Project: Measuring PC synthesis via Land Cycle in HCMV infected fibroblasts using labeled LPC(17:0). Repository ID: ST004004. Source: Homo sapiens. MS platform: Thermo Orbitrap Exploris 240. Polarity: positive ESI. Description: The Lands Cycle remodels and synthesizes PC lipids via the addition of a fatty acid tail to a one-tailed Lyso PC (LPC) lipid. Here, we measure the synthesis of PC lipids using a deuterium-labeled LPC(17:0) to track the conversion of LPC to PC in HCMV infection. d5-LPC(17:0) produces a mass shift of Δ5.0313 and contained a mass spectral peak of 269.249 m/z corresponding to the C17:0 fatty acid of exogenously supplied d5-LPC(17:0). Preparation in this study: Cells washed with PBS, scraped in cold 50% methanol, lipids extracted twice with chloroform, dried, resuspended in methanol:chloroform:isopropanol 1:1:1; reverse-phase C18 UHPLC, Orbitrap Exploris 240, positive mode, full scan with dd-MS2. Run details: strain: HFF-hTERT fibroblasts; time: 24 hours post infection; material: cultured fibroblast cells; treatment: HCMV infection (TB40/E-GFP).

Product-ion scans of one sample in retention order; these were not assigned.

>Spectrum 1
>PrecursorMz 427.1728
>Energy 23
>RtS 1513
|Ion m/z|rel. int.|
|---|---|
|60.4510|0.15|
|73.3068|0.14|
|78.0493|0.14|
|84.2732|0.16|
|127.2913|0.15|
|133.7366|0.16|
|176.8597|0.16|
|209.7164|0.18|
|287.6231|0.15|
|427.1721|1.00|
END

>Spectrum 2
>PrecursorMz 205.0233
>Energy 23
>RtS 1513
|Ion m/z|rel. int.|
|---|---|
|59.0551|0.08|
|88.9783|0.16|
|205.0231|1.00|
END

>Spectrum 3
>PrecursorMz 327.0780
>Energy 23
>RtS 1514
|Ion m/z|rel. int.|
|---|---|
|59.0117|0.18|
|228.9597|0.45|
|228.9747|0.32|
|233.2776|0.20|
|327.0777|1.00|
END

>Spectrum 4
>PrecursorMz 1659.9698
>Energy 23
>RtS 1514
|Ion m/z|rel. int.|
|---|---|
|162.2589|0.46|
|165.5238|0.48|
|167.1344|0.56|
|180.2880|0.51|
|202.0892|1.00|
|203.3076|0.54|
|237.3161|0.51|
|294.5883|0.53|
|360.8915|0.57|
|446.0238|0.57|
|566.8367|0.56|
|720.8347|0.53|
|820.5650|0.72|
|845.3244|0.61|
|1076.3257|0.60|
END

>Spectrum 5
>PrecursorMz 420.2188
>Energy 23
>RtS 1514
|Ion m/z|rel. int.|
|---|---|
|198.9611|0.49|
|202.0896|1.00|
|221.7517|0.56|
|249.0954|0.50|
|294.8055|0.53|
END

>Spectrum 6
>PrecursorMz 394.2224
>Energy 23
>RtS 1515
|Ion m/z|rel. int.|
|---|---|
|76.1035|0.50|
|88.9779|0.57|
|147.9315|0.53|
|202.0894|1.00|
END

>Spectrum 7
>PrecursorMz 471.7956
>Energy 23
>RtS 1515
|Ion m/z|rel. int.|
|---|---|
|56.0452|0.74|
|89.9419|0.74|
|90.0696|0.67|
|100.0800|0.72|
|109.0700|0.72|
|228.9706|1.00|
|262.3057|0.82|
|467.7764|0.75|
END

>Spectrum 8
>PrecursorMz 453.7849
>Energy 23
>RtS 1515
|Ion m/z|rel. int.|
|---|---|
|50.2838|0.65|
|62.7940|0.68|
|69.6442|0.67|
|77.5637|0.66|
|88.5404|0.65|
|103.1821|0.74|
|186.3706|0.68|
|228.9727|1.00|
|263.8774|0.65|
|379.6083|0.73|
END

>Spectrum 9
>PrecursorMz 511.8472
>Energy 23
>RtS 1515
|Ion m/z|rel. int.|
|---|---|
|84.3471|0.54|
|88.2312|0.50|
|165.7056|0.51|
|202.0895|1.00|
|347.1963|0.49|
END

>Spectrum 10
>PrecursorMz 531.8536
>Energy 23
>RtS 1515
|Ion m/z|rel. int.|
|---|---|
|75.0096|0.55|
|86.8913|0.52|
|88.9147|0.53|
|92.8873|0.57|
|135.1571|0.62|
|154.0799|0.63|
|196.1097|0.53|
|202.0895|1.00|
|341.6756|0.58|
|416.0977|0.57|
|452.5019|0.54|
|522.2097|0.63|
END

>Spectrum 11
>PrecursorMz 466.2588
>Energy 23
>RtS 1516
|Ion m/z|rel. int.|
|---|---|
|70.0054|0.52|
|79.1153|0.62|
|145.9016|0.56|
|171.8474|0.61|
|202.0894|1.00|
|228.9595|0.65|
END

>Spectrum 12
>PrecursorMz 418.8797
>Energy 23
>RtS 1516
|Ion m/z|rel. int.|
|---|---|
|90.9766|0.90|
|165.0313|0.81|
|212.2435|0.90|
|227.8459|0.92|
|308.2723|0.83|
|379.8269|1.00|
|401.0934|1.00|
END
